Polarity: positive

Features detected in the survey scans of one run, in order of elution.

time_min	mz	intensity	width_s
0.97	146.090	3.0e1	2
0.97	157.012	2.0e1	6
0.97	806.168	1.1e1	5
0.98	859.117	6.0e1	4
0.98	860.098	2.4e1	3
0.99	495.007	3.8e1	5
1.00	463.054	1.8e1	4
1.01	210.945	2.7e1	3
1.01	247.043	1.3e1	5
1.01	934.121	8.1e0	3
1.01	291.018	1.7e1	4
1.02	261.031	2.3e1	4
1.02	105.108	1.4e1	6
1.02	385.067	1.1e1	2
1.03	348.068	3.1e1	8
1.04	102.055	1.5e1	6
1.06	258.107	8.6e0	3
1.07	210.936	2.0e1	3
1.10	321.966	4.1e1	7
1.10	130.045	3.2e1	6
1.11	322.969	5.1e1	7
1.11	185.007	2.6e1	4
1.11	157.013	2.5e1	4
1.11	205.945	2.4e1	7
1.11	133.055	1.4e1	5
1.12	205.950	3.6e1	10
1.12	127.035	1.2e1	11
1.14	147.073	1.6e1	7
1.14	134.046	9.1e0	6
1.16	297.086	8.1e0	6
1.17	365.098	2.3e1	2
1.18	325.039	2.7e1	3
1.21	396.030	1.9e1	4
1.22	130.964	2.4e1	17
1.23	277.102	2.6e1	4
1.24	149.053	7.6e0	3
1.25	128.947	2.9e1	4
1.25	152.055	2.9e1	3
1.25	382.073	2.2e1	7
1.25	136.055	9.5e0	5
1.26	141.956	4.8e1	7
1.26	113.963	2.7e1	19
1.28	101.022	1.6e1	4
1.29	101.025	1.2e1	4
1.29	334.965	1.2e1	4
1.31	136.063	4.5e1	3
1.32	186.961	1.0e1	3
1.33	158.961	3.9e1	11
1.33	161.092	3.7e1	4
1.33	104.103	2.7e1	7
1.33	124.037	1.8e1	5
1.33	114.975	1.0e1	4
1.34	185.005	5.6e1	7
1.37	143.033	1.9e1	6
1.37	303.972	1.0e1	5
1.38	285.944	1.7e1	4
1.39	227.009	2.6e1	6
1.40	399.947	1.5e1	2
1.40	406.147	1.2e1	3
1.40	463.981	9.7e0	6
1.41	141.017	1.7e1	3
1.41	301.970	1.3e1	4
1.42	246.983	2.9e1	6
1.42	131.027	1.6e1	3
1.42	433.947	1.6e1	5
1.42	143.952	1.3e1	7
1.42	314.973	1.2e1	5
1.43	269.972	3.9e1	4
1.43	104.050	3.1e1	4
1.43	152.054	1.7e1	3
1.43	281.041	8.1e0	4
1.44	434.967	1.2e1	5
1.45	413.952	1.8e1	4
1.45	285.952	2.1e1	8
1.46	158.962	2.4e1	6
1.46	419.963	1.6e1	4
1.47	461.968	5.9e1	4
1.48	141.014	6.5e1	3
1.48	143.032	5.3e1	4
1.49	247.127	4.9e1	3
1.49	123.005	2.3e1	3
1.50	189.121	2.9e1	2
1.50	643.159	2.4e1	6
1.50	187.109	1.6e1	4
1.51	230.987	6.1e1	4
1.51	175.022	6.1e1	5
1.51	673.182	3.6e1	4
1.51	683.915	3.1e1	4
1.51	433.978	2.4e1	3
1.51	193.033	2.2e1	4
1.51	492.897	1.2e1	4
1.51	391.982	4.4e1	3
1.51	568.118	2.8e1	5
1.52	287.977	3.0e1	4
1.52	381.069	1.1e1	5
1.54	335.940	3.1e1	4
1.54	188.092	1.6e1	4
1.54	175.115	1.4e1	5
1.54	143.953	1.3e1	3
1.58	130.967	3.0e1	3
